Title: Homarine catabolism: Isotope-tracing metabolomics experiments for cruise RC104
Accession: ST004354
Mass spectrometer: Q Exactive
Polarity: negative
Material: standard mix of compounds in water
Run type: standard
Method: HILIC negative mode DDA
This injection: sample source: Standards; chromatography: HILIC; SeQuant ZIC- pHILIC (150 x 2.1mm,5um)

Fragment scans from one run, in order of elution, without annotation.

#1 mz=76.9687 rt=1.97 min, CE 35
59.966 ... 3
59.984 ... 4
76.969 ... 100

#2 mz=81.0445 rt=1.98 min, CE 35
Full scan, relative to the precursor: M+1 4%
64.018 ... 5
65.013 ... 19
81.045 ... 100

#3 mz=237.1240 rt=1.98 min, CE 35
62.964 ... 1
150.128 ... 1
179.098 ... 1
179.107 ... 1
193.134 ... 6
220.102 ... 1
237.124 ... 100

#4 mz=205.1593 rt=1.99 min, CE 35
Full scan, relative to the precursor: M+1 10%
56.995 ... 1
79.956 ... 1
166.054 ... 3
189.128 ... 1
205.159 ... 100

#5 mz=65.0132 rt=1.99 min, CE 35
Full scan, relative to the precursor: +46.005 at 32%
60.899 ... 1
65.013 ... 100

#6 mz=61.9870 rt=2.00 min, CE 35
61.987 ... 100
61.995 ... 27

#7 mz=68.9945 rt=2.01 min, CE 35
68.995 ... 100

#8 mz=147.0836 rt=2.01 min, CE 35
57.974 ... 3
60.974 ... 10
61.987 ... 63
68.013 ... 3
77.888 ... 3
91.029 ... 3
101.001 ... 3
105.045 ... 5
106.040 ... 3
119.024 ... 7
121.032 ... 100
147.084 ... 74

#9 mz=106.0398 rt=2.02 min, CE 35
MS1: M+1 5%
64.018 ... 10
65.013 ... 15
79.029 ... 1
106.040 ... 100

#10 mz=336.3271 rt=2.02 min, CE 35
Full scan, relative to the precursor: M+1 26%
58.029 ... 4
68.018 ... 1
109.108 ... 1
264.737 ... 2
266.905 ... 1
279.348 ... 2
336.328 ... 100

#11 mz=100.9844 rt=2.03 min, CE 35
56.995 ... 100
57.033 ... 36
60.992 ... 28

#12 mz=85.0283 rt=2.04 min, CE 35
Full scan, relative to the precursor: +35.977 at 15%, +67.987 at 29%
83.089 ... 5
85.028 ... 100

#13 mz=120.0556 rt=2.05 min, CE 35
61.987 ... 3
65.997 ... 3
76.098 ... 3
79.029 ... 4
100.102 ... 3
112.995 ... 3
120.056 ... 100

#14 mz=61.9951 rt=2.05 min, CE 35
61.987 ... 100
61.995 ... 28

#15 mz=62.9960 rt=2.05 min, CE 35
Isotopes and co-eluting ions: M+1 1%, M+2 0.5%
62.996 ... 100

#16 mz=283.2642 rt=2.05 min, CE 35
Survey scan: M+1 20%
283.264 ... 100

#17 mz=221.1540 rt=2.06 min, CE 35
56.995 ... 1
71.049 ... 1
71.905 ... 1
109.955 ... 1
127.075 ... 1
164.084 ... 1
205.122 ... 1
207.139 ... 1
221.154 ... 100

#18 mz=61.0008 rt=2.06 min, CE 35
60.992 ... 100

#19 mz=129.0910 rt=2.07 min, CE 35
59.013 ... 4
64.945 ... 3
129.091 ... 100

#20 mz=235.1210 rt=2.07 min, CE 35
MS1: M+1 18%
149.097 ... 1
177.091 ... 31
190.099 ... 3
202.087 ... 1
203.071 ... 1
207.139 ... 3
216.103 ... 1
217.087 ... 5
217.111 ... 5
218.095 ... 13
220.098 ... 5
220.146 ... 3
235.121 ... 100

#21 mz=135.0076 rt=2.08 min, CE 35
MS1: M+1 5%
65.002 ... 3
91.018 ... 100
107.013 ... 1
135.008 ... 13

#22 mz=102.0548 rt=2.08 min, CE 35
61.987 ... 15
65.899 ... 4
73.028 ... 59
102.055 ... 100

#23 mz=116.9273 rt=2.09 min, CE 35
59.013 ... 1
59.080 ... 1
62.900 ... 1
73.028 ... 3
90.009 ... 2
90.052 ... 1
96.859 ... 1
99.925 ... 19
116.927 ... 100

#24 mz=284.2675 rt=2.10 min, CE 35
61.987 ... 1
187.117 ... 1
227.022 ... 1
246.775 ... 1
284.268 ... 100

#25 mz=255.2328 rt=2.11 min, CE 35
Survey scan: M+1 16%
255.233 ... 100

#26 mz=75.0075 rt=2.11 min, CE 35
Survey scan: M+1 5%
50.120 ... 3
50.298 ... 4
57.243 ... 4
59.966 ... 22
63.255 ... 4
63.900 ... 4
66.718 ... 3
75.008 ... 100

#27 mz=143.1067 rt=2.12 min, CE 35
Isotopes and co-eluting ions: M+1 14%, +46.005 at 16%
74.929 ... 4
76.990 ... 8
99.925 ... 9
143.107 ... 100

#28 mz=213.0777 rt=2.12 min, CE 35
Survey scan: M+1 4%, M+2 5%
63.961 ... 10
64.969 ... 22
65.968 ... 2
66.965 ... 1
92.049 ... 3
93.034 ... 1
93.053 ... 3
94.037 ... 1
136.043 ... 3
137.047 ... 2
141.001 ... 4
142.004 ... 5
146.097 ... 1
147.100 ... 7
148.112 ... 1
149.116 ... 12
156.012 ... 2
157.015 ... 2
213.078 ... 100

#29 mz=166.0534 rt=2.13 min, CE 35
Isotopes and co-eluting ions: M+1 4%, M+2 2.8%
79.956 ... 47
80.964 ... 4
166.054 ... 100

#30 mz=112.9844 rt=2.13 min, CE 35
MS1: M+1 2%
68.995 ... 100
112.984 ... 5

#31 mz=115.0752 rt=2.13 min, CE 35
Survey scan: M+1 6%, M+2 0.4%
57.087 ... 1
65.931 ... 1
68.994 ... 2
69.877 ... 1
77.942 ... 1
115.075 ... 100

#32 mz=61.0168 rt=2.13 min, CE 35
60.992 ... 100

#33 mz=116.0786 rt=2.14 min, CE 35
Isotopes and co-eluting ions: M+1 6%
73.028 ... 5
89.013 ... 8
99.925 ... 32
116.079 ... 100

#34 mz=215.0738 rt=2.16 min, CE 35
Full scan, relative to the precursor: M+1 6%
65.957 ... 12
65.966 ... 2
66.965 ... 22
92.049 ... 3
93.053 ... 4
116.934 ... 1
138.039 ... 3
139.042 ... 2
142.996 ... 4
144.000 ... 6
144.008 ... 4
147.100 ... 9
149.116 ... 14
156.065 ... 1
158.007 ... 2
159.011 ... 3
171.019 ... 1
206.231 ... 1
215.074 ... 100

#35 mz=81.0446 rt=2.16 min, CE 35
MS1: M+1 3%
64.018 ... 5
65.013 ... 19
81.045 ... 100

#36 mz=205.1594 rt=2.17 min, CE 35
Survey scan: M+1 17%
56.995 ... 2
79.956 ... 1
166.054 ... 3
189.128 ... 1
205.159 ... 100

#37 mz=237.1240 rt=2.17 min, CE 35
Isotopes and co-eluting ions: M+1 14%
150.128 ... 1
179.098 ... 1
179.107 ... 1
193.134 ... 8
218.803 ... 2
237.124 ... 100

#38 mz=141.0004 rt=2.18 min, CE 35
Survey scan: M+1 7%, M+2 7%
53.972 ... 5
63.961 ... 38
72.083 ... 6
74.993 ... 100
78.943 ... 6
102.004 ... 6
141.001 ... 34

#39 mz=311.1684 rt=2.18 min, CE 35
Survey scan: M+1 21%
89.966 ... 1
105.056 ... 1
115.920 ... 1
166.054 ... 2
169.177 ... 1
183.012 ... 17
184.019 ... 3
188.939 ... 4
204.913 ... 2
206.949 ... 1
216.010 ... 1
220.241 ... 1
227.027 ... 1
311.169 ... 100

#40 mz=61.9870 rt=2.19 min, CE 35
61.987 ... 100
61.995 ... 30

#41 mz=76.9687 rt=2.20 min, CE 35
59.966 ... 3
59.984 ... 5
76.969 ... 100

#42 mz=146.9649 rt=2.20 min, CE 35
57.974 ... 2
61.987 ... 100
83.064 ... 2
105.044 ... 3
106.040 ... 2
119.024 ... 5
121.032 ... 13
132.117 ... 1

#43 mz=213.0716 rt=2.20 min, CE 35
63.961 ... 48
64.969 ... 100
65.968 ... 8
66.965 ... 3
92.049 ... 14
93.053 ... 15
94.037 ... 3
136.043 ... 14
137.046 ... 8
141.001 ... 17
142.004 ... 21
146.097 ... 4
147.100 ... 37
148.112 ... 6
149.116 ... 55
156.012 ... 8
157.015 ... 11

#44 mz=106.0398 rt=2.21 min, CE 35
64.018 ... 10
65.013 ... 15
79.029 ... 1
106.040 ... 100

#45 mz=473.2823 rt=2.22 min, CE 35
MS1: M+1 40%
54.975 ... 1
63.890 ... 1
204.794 ... 1
205.159 ... 8
267.116 ... 1
443.235 ... 1
457.252 ... 4
473.283 ... 100

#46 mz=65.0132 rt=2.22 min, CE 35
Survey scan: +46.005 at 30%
64.005 ... 2
65.013 ... 100

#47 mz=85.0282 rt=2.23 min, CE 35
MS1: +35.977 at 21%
60.981 ... 5
65.044 ... 4
85.028 ... 100

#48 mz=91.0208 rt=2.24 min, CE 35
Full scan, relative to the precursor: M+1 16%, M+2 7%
50.002 ... 9
59.013 ... 2
59.966 ... 10
60.896 ... 1
64.018 ... 3
73.879 ... 1
74.990 ... 100
75.961 ... 13
76.969 ... 1
91.021 ... 42

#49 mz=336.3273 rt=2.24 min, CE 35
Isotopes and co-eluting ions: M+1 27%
58.029 ... 6
61.994 ... 1
71.915 ... 1
146.920 ... 1
166.093 ... 1
215.985 ... 6
215.998 ... 6
219.749 ... 1
274.881 ... 2
336.328 ... 100

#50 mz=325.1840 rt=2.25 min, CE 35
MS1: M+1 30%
97.000 ... 1
124.921 ... 1
132.893 ... 1
134.004 ... 1
136.024 ... 1
149.004 ... 1
152.914 ... 1
180.802 ... 1
183.012 ... 19
184.019 ... 3
212.107 ... 2
216.010 ... 2
230.061 ... 1
230.928 ... 1
325.184 ... 100

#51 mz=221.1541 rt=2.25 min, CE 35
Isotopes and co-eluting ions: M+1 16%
56.995 ... 1
65.907 ... 1
71.049 ... 1
121.028 ... 1
123.066 ... 1
127.076 ... 1
164.084 ... 1
204.937 ... 1
205.123 ... 1
207.139 ... 1
221.154 ... 100

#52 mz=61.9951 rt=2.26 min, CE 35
60.992 ... 1
61.987 ... 100
61.995 ... 30

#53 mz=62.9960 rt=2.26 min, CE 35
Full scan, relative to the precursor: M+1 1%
62.996 ... 100

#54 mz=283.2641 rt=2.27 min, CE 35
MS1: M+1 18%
283.264 ... 100

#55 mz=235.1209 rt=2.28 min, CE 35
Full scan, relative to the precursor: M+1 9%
149.097 ... 1
177.091 ... 34
190.099 ... 3
203.071 ... 2
207.139 ... 4
216.103 ... 2
217.087 ... 4
217.110 ... 5
218.095 ... 15
219.078 ... 1
219.091 ... 1
220.098 ... 5
220.147 ... 3
235.121 ... 100

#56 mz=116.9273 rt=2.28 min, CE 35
57.033 ... 1
58.978 ... 1
60.992 ... 1
62.929 ... 1
63.965 ... 1
73.028 ... 3
90.008 ... 1
99.925 ... 18
116.927 ... 100

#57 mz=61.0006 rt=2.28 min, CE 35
60.992 ... 100

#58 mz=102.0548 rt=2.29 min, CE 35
61.987 ... 26
65.901 ... 4
73.028 ... 69
74.939 ... 4
102.055 ... 100

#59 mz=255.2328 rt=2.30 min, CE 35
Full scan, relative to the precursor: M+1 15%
255.233 ... 100

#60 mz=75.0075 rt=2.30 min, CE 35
50.737 ... 3
54.947 ... 3
59.966 ... 100
62.685 ... 4
62.737 ... 4
64.163 ... 4
64.213 ... 3
65.537 ... 4
68.345 ... 4
68.867 ... 4
75.008 ... 93

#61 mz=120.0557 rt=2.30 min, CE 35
55.968 ... 4
56.920 ... 4
61.987 ... 12
65.997 ... 4
67.060 ... 3
79.029 ... 6
93.033 ... 6
120.056 ... 100

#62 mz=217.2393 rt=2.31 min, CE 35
87.947 ... 100
155.162 ... 77
184.917 ... 83

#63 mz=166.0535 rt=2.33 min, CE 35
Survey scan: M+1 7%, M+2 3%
79.956 ... 47
80.964 ... 4
166.054 ... 100
